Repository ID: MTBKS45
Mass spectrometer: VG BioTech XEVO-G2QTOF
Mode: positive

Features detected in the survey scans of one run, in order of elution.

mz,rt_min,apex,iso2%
170.092,12.64,2.8e2,-
234.022,12.64,3.6e2,-
217.104,12.65,5.4e2,-
174.126,12.65,3.1e2,-
422.303,12.65,2.9e2,-
232.012,12.65,2.7e2,-
231.100,12.65,3.3e2,-
206.883,12.65,3.0e2,-
171.151,12.66,2.7e2,-
359.238,12.66,3.6e2,-
101.069,12.66,3.1e2,-
272.189,12.66,2.7e2,-
170.097,12.66,3.2e2,-
290.846,12.66,2.9e2,-
289.142,12.67,3.9e2,-
232.017,12.67,3.0e2,-
215.123,12.67,3.1e2,-
139.912,12.67,3.0e2,-
429.239,12.67,6.6e2,-
262.183,12.67,2.9e2,-
233.078,12.67,3.8e2,-
215.129,12.67,3.8e2,-
190.912,12.68,4.0e2,-
289.145,12.68,3.8e2,-
217.107,12.68,3.2e2,-
171.149,12.68,3.6e2,-
338.339,12.68,3.2e2,-
274.870,12.69,5.6e2,-
229.144,12.69,4.4e2,-
187.127,12.69,3.4e2,-
174.128,12.69,3.0e2,-
199.179,12.69,2.7e2,-
215.129,12.69,2.7e2,-
258.901,12.69,3.1e2,-
327.193,12.69,2.8e2,-
368.303,12.70,5.9e2,-
279.091,12.70,5.5e2,-
101.070,12.71,5.3e2,-
375.217,12.71,5.1e2,-
249.205,12.71,3.8e2,-
171.149,12.71,4.1e2,-
174.129,12.71,3.9e2,-
231.101,12.72,5.3e2,-
190.911,12.72,4.4e2,-
422.304,12.72,2.9e2,-
290.847,12.72,5.5e2,-
276.873,12.73,2.8e2,-
289.146,12.73,3.9e2,-
280.249,12.73,3.7e2,-
171.153,12.73,3.6e2,-
245.115,12.73,6.5e2,-
139.915,12.73,4.4e2,-
233.078,12.73,4.0e2,-
280.255,12.74,3.4e2,-
158.097,12.74,2.8e2,-
368.306,12.75,5.3e2,-
174.127,12.75,3.1e2,-
231.101,12.75,4.9e2,-
170.099,12.75,3.3e2,-
215.127,12.75,3.2e2,-
338.341,12.75,3.1e2,-
174.129,12.75,3.2e2,-
375.211,12.75,3.1e2,-
245.119,12.75,5.1e2,-
287.161,12.76,6.4e2,-
273.167,12.76,5.7e2,-
750.517,12.76,3.2e2,-
694.494,12.76,3.0e2,-
290.848,12.76,5.8e2,-
701.411,12.77,3.4e2,-
249.207,12.77,5.0e2,-
233.081,12.77,4.7e2,-
170.095,12.77,3.0e2,-
232.020,12.78,3.9e2,-
105.955,12.78,2.8e2,-
125.973,12.78,6.5e2,-
151.035,12.78,5.8e2,-
147.953,12.78,5.2e2,-
103.957,12.78,4.0e2,-
180.005,12.78,2.9e2,-
494.822,12.78,5.7e2,-
226.014,12.78,4.0e2,-
182.024,12.78,3.2e2,-
239.152,12.78,3.1e2,-
101.965,12.78,2.9e2,-
271.979,12.78,2.8e2,-
381.080,12.78,4.7e2,-
195.124,12.78,4.5e2,-
453.785,12.78,3.7e2,-
158.096,12.78,3.4e2,-
490.818,12.78,2.8e2,-
167.015,12.78,3.2e2,-
315.933,12.79,3.1e2,-
336.915,12.79,2.9e2,-
202.996,12.79,5.2e2,-
295.880,12.79,4.6e2,-
274.900,12.79,4.4e2,-
153.962,12.79,4.2e2,-
288.897,12.79,4.1e2,-
147.081,12.79,3.4e2,-
355.934,12.79,3.0e2,-
172.986,12.79,4.1e2,-
250.862,12.79,3.3e2,-
317.923,12.79,3.3e2,-
297.887,12.79,3.1e2,-
101.508,12.79,2.9e2,-
159.007,12.79,4.4e2,-
258.889,12.79,4.1e2,-
158.987,12.79,3.6e2,-
113.519,12.79,2.8e2,-
115.965,12.79,6.3e2,-
132.531,12.79,5.3e2,-
125.987,12.79,4.8e2,-
190.977,12.79,3.4e2,-
138.979,12.79,3.2e2,-
102.033,12.79,3.2e2,-
313.904,12.80,5.0e2,-
308.889,12.80,4.7e2,-
285.905,12.80,4.0e2,-
100.014,12.80,3.6e2,-
116.070,12.80,3.6e2,-
102.035,12.80,3.4e2,-
147.075,12.80,6.2e2,-
301.899,12.80,4.0e2,-
258.863,12.80,3.2e2,-
462.822,12.80,3.1e2,-
167.011,12.80,2.9e2,-
115.963,12.80,5.4e2,-
159.970,12.80,3.5e2,-
127.968,12.80,3.2e2,-
287.896,12.80,5.8e2,-
303.894,12.80,5.4e2,-
125.967,12.80,4.9e2,-
172.981,12.80,4.2e2,-
181.991,12.80,3.7e2,-
153.998,12.80,3.1e2,-
270.885,12.80,5.5e2,-
275.890,12.80,5.0e2,-
184.961,12.81,5.5e2,-
187.957,12.81,4.3e2,-
149.969,12.81,4.1e2,-
138.992,12.81,3.7e2,-
313.910,12.81,3.3e2,-
108.961,12.81,3.1e2,-
180.005,12.81,2.7e2,-
301.890,12.81,3.7e2,-
241.887,12.81,3.5e2,-
289.896,12.81,3.4e2,-
272.899,12.81,3.0e2,-
494.813,12.81,3.0e2,-
263.865,12.81,2.8e2,-
291.886,12.81,2.9e2,-
184.964,12.81,5.4e2,-
165.982,12.81,3.6e2,-
200.974,12.81,3.0e2,-
247.941,12.81,2.8e2,-
302.905,12.81,2.7e2,-
180.991,12.82,6.5e2,-
146.978,12.82,6.3e2,-
148.472,12.82,5.0e2,-
153.983,12.82,6.6e2,-
227.983,12.82,3.4e2,-
149.956,12.83,5.2e2,-
176.976,12.83,4.4e2,-
127.458,12.83,3.4e2,-
145.931,12.83,6.4e2,-
272.903,12.83,3.1e2,-
168.000,12.83,3.0e2,-
170.471,12.83,5.3e2,-
187.960,12.83,4.1e2,-
117.939,12.83,3.4e2,-
145.986,12.83,2.8e2,-
130.008,12.83,4.4e2,-
187.955,12.83,3.7e2,-
142.989,12.83,3.1e2,-
137.962,12.83,5.4e2,-
154.964,12.83,4.1e2,-
200.976,12.83,3.4e2,-
302.902,12.83,2.8e2,-
117.935,12.84,2.8e2,-
172.956,12.84,3.6e2,-
241.884,12.84,3.3e2,-
165.986,12.84,2.9e2,-
155.997,12.84,2.9e2,-
285.898,12.84,2.7e2,-
247.943,12.84,4.0e2,-
156.978,12.84,3.2e2,-
108.023,12.84,2.7e2,-
304.892,12.84,6.6e2,-
204.966,12.84,2.8e2,-
200.995,12.85,5.9e2,-
287.898,12.85,5.4e2,-
155.992,12.85,3.3e2,-
302.899,12.85,2.7e2,-
170.474,12.85,2.6e2,-
138.992,12.85,4.5e2,-
224.992,12.85,4.8e2,-
168.483,12.85,4.1e2,-
271.902,12.85,2.8e2,-
176.973,12.85,5.4e2,-
112.956,12.85,4.0e2,-
200.973,12.85,3.5e2,-
108.961,12.85,2.8e2,-
114.971,12.85,2.8e2,-
128.971,12.85,3.1e2,-
184.963,12.86,5.5e2,-
301.892,12.86,4.9e2,-
111.985,12.86,4.7e2,-
112.520,12.86,4.4e2,-
270.885,12.86,4.3e2,-
186.981,12.86,6.4e2,-
138.995,12.86,4.1e2,-
258.865,12.86,3.6e2,-
165.983,12.86,3.5e2,-
155.995,12.86,3.3e2,-
206.435,12.86,3.1e2,-
276.894,12.86,3.1e2,-
246.864,12.86,2.9e2,-
145.931,12.87,3.8e2,-
341.927,12.87,3.6e2,-
304.889,12.87,4.4e2,-
114.966,12.87,3.0e2,-
152.998,12.87,2.9e2,-
148.973,12.87,3.8e2,-
146.974,12.87,5.6e2,-
133.930,12.87,3.0e2,-
294.867,12.87,3.8e2,-
137.967,12.87,3.2e2,-
131.929,12.88,4.1e2,-
113.020,12.88,3.1e2,-
183.964,12.88,3.5e2,-
190.967,12.88,2.9e2,-
184.961,12.88,3.6e2,-
299.917,12.89,4.3e2,-
304.888,12.89,4.1e2,-
176.961,12.89,6.1e2,-
241.885,12.89,4.9e2,-
145.933,12.89,3.1e2,-
112.519,12.89,2.8e2,-
241.891,12.89,3.1e2,-
158.008,12.89,3.1e2,-
174.957,12.89,4.1e2,-
529.809,12.89,3.8e2,-
160.953,12.89,4.2e2,-
197.980,12.89,4.2e2,-
273.897,12.89,3.5e2,-
172.992,12.89,3.2e2,-
146.978,12.89,3.2e2,-
143.956,12.89,3.2e2,-
320.874,12.90,6.1e2,-
299.895,12.90,4.2e2,-
167.997,12.90,3.3e2,-
175.950,12.90,3.9e2,-
512.823,12.90,5.4e2,-
300.897,12.90,5.3e2,-
160.967,12.90,3.6e2,-
227.982,12.90,3.3e2,-
187.965,12.90,3.0e2,-
299.889,12.91,3.3e2,-
241.880,12.91,2.7e2,-
197.982,12.91,3.8e2,-
304.885,12.91,3.3e2,-
145.983,12.91,4.1e2,-
299.910,12.91,4.0e2,-
304.892,12.92,5.5e2,-
111.984,12.92,4.8e2,-
187.956,12.92,2.7e2,-
241.884,12.92,3.3e2,-
146.974,12.92,3.7e2,-
184.964,12.92,3.3e2,-
408.790,12.92,3.2e2,-
145.934,12.93,3.1e2,-
168.483,12.93,2.7e2,-
145.930,12.93,4.2e2,-
111.968,12.93,3.4e2,-
172.995,12.93,3.3e2,-
113.017,12.93,3.2e2,-
152.995,12.93,3.0e2,-
148.469,12.93,3.2e2,-
299.896,12.93,3.5e2,-
187.961,12.93,2.9e2,-
125.471,12.93,2.9e2,-
206.435,12.93,2.8e2,-
165.986,12.93,2.7e2,-
170.983,12.93,2.6e2,-
138.994,12.94,3.6e2,-
276.891,12.94,3.1e2,-
246.863,12.94,4.6e2,-
145.930,12.94,3.7e2,-
156.989,12.94,3.2e2,-
167.997,12.94,3.1e2,-
114.971,12.94,3.2e2,-
140.995,12.94,3.1e2,-
223.990,12.94,6.3e2,-
186.982,12.94,6.3e2,-
143.959,12.94,5.2e2,-
114.967,12.94,4.8e2,-
155.993,12.94,4.0e2,-
300.897,12.94,4.5e2,-
113.016,12.95,3.0e2,-
206.437,12.95,2.9e2,-
139.988,12.95,4.5e2,-
168.481,12.95,3.2e2,-
299.910,12.95,3.3e2,-
146.977,12.95,3.3e2,-
148.474,12.95,3.7e2,-
117.936,12.95,3.3e2,-
149.958,12.96,4.2e2,-
130.007,12.96,4.1e2,-
512.823,12.96,3.5e2,-
148.471,12.96,4.6e2,-
125.965,12.96,3.0e2,-
408.793,12.96,3.0e2,-
276.897,12.96,4.8e2,-
304.895,12.96,5.1e2,-
127.458,12.96,3.8e2,-
146.972,12.96,3.0e2,-
137.964,12.96,2.8e2,-
246.863,12.97,5.5e2,-
408.786,12.97,4.2e2,-
178.989,12.97,3.5e2,-
145.930,12.97,3.9e2,-
128.972,12.97,3.0e2,-
184.961,12.97,2.9e2,-
145.987,12.97,2.7e2,-
304.890,12.97,3.4e2,-
154.967,12.98,6.4e2,-
113.017,12.98,2.8e2,-
165.981,12.98,2.8e2,-
146.975,12.98,3.9e2,-
167.997,12.98,3.2e2,-
186.982,12.98,3.7e2,-
168.001,12.98,3.2e2,-
111.969,12.98,3.4e2,-
285.895,12.98,3.0e2,-
117.934,12.98,3.0e2,-
223.995,12.99,3.2e2,-
149.958,12.99,4.0e2,-
145.932,12.99,3.3e2,-
112.956,12.99,2.8e2,-
138.479,12.99,2.8e2,-
152.994,13.00,3.0e2,-
138.483,13.00,2.7e2,-
111.966,13.00,4.4e2,-
184.961,13.00,2.9e2,-
299.913,13.00,2.8e2,-
111.523,13.00,3.4e2,-
149.954,13.00,3.4e2,-
111.985,13.00,3.0e2,-
287.885,13.00,4.9e2,-
195.995,13.00,4.2e2,-
158.000,13.00,3.4e2,-
154.967,13.00,5.0e2,-
259.888,13.01,3.1e2,-
170.473,13.01,3.0e2,-
114.971,13.01,3.5e2,-
187.959,13.02,3.0e2,-
160.968,13.02,2.6e2,-
186.982,13.02,3.7e2,-
165.986,13.02,2.8e2,-
167.998,13.02,2.7e2,-
236.938,13.02,2.7e2,-
184.988,13.02,5.9e2,-
200.997,13.03,4.3e2,-
125.965,13.03,3.0e2,-
304.895,13.03,2.9e2,-
223.988,13.03,2.7e2,-
178.993,13.03,2.9e2,-
154.966,13.03,5.3e2,-
138.479,13.03,3.3e2,-
259.892,13.03,2.8e2,-
158.004,13.03,6.0e2,-
184.986,13.04,5.5e2,-
126.972,13.04,5.8e2,-
145.928,13.04,3.6e2,-
117.935,13.05,3.0e2,-
156.970,13.05,3.4e2,-
114.969,13.06,3.7e2,-
114.967,13.07,3.7e2,-
143.956,13.07,3.1e2,-
158.004,13.07,3.7e2,-
142.964,13.07,4.9e2,-
303.885,13.08,2.7e2,-
276.897,13.08,2.7e2,-
143.961,13.08,4.3e2,-
201.004,13.08,2.9e2,-
193.932,13.08,2.7e2,-
154.969,13.08,3.7e2,-
156.967,13.09,4.8e2,-
258.886,13.09,4.3e2,-
183.988,13.09,3.0e2,-
154.966,13.10,4.8e2,-
126.970,13.10,3.9e2,-
184.983,13.10,3.2e2,-
128.948,13.10,5.8e2,-
143.958,13.10,3.8e2,-
137.987,13.10,3.4e2,-
176.971,13.11,3.4e2,-
154.970,13.11,2.8e2,-
258.889,13.11,5.0e2,-
